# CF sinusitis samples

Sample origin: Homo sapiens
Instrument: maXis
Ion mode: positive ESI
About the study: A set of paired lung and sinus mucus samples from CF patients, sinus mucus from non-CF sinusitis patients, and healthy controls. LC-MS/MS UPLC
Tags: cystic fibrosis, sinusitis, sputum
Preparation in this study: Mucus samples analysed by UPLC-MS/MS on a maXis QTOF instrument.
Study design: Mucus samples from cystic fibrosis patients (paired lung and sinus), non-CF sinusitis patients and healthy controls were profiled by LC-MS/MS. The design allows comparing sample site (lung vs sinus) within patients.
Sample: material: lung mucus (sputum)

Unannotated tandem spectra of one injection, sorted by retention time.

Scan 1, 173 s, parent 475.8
	404.7(100)
	215.1(49)
	127.1(43)
	408.3(40)
	115.1(39)
	356.7(36)
	469.6(34)
	345.2(32)
	464.7(30)
	200.2(29)
	285.1(29)
	393.1(29)
	406.0(29)
	397.8(29)
	405.7(28)
	405.2(27)
	413.9(27)
	469.8(27)

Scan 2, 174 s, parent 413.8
	120.1(100)
	352.9(65)
	370.9(62)
	166.1(54)
	371.9(52)
	129.1(48)
	121.1(47)
	310.9(43)
	226.2(43)
	334.9(41)
	110.1(35)
	321.0(34)
	372.9(31)
	174.1(28)
	328.9(28)
	382.2(28)
	289.7(27)
	406.8(27)

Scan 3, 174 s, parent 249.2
	129.1(100)
	208.4(49)
	240.1(34)
	116.6(33)
	155.9(32)
	200.9(32)
	212.1(29)
	166.9(28)
	233.6(28)
	146.0(27)
	218.9(26)
	157.1(25)
	191.9(25)
	113.1(25)
	169.6(24)
	194.9(24)
	202.9(24)
	207.2(24)

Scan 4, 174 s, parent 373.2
	129.1(100)
	201.1(68)
	216.1(54)
	267.1(46)
	156.1(41)
	331.8(39)
	324.9(39)
	311.6(38)
	331.4(38)
	110.1(37)
	278.6(37)
	290.6(37)
	226.1(36)
	334.8(36)
	267.9(36)
	318.8(36)
	172.1(35)
	240.1(35)

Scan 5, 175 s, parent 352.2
	350.2(100)
	261.6(77)
	292.4(77)
	129.1(74)
	266.6(74)
	294.1(74)
	198.0(72)
	294.9(70)
	243.4(69)
	207.1(68)
	178.1(67)
	291.9(67)
	120.1(65)
	281.2(65)
	267.1(63)
	98.1(62)
	263.0(62)
	290.4(62)

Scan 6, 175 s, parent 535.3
	155.1(100)
	456.8(77)
	532.5(56)
	231.1(54)
	423.5(54)
	430.2(53)
	235.1(52)
	404.3(51)
	405.0(51)
	533.7(51)
	127.1(51)
	269.1(51)
	535.3(51)
	302.1(50)
	348.1(50)
	448.6(50)
	283.1(49)
	312.2(49)

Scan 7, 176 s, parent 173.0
	157.0(100)
	139.0(80)
	134.9(61)
	116.9(49)
	125.0(48)
	132.0(43)
	116.0(37)
	173.0(35)
	164.0(34)
	132.0(32)
	134.5(32)
	125.5(31)
	136.9(31)
	98.0(31)
	126.0(30)
	164.5(29)
	101.9(29)
	120.5(29)

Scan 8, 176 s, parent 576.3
	576.3(100)
	348.2(74)
	244.2(60)
	498.1(55)
	526.9(55)
	494.8(52)
	491.2(51)
	305.7(50)
	390.2(49)
	466.0(48)
	195.1(47)
	405.9(47)
	462.2(47)
	129.1(47)
	391.9(47)
	450.3(45)
	498.2(45)
	574.7(45)

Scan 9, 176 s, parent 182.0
	116.9(100)
	107.0(92)
	134.0(85)
	157.0(63)
	101.9(60)
	89.0(48)
	151.0(46)
	116.0(44)
	171.0(43)
	98.0(42)
	101.0(40)
	111.1(40)
	120.9(40)
	121.0(40)
	143.0(39)
	175.0(38)
	177.0(38)
	100.9(35)

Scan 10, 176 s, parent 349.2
	349.2(100)
	225.9(26)
	177.1(24)
	240.9(23)
	300.6(23)
	303.9(23)
	129.1(22)
	251.9(22)
	261.0(22)
	236.9(22)
	201.0(22)
	143.0(22)
	241.6(22)
	281.2(22)
	268.1(21)
	290.9(21)
	99.6(21)
	189.5(21)

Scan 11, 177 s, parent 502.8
	187.1(100)
	444.3(74)
	396.2(73)
	399.7(72)
	118.1(70)
	413.3(65)
	215.1(64)
	260.2(54)
	218.1(52)
	173.1(51)
	407.6(51)
	426.6(51)
	449.5(49)
	458.4(48)
	169.1(46)
	459.3(46)
	444.2(45)
	421.7(43)

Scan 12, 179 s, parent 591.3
	591.4(100)
	506.3(8)
	591.3(8)
	466.1(7)
	175.1(6)
	444.1(6)
	465.5(6)
	298.7(6)
	258.1(6)
	327.1(6)
	460.7(6)
	515.8(6)
	347.7(6)
	544.2(6)
	379.9(5)
	522.9(5)
	583.1(5)
	406.0(5)
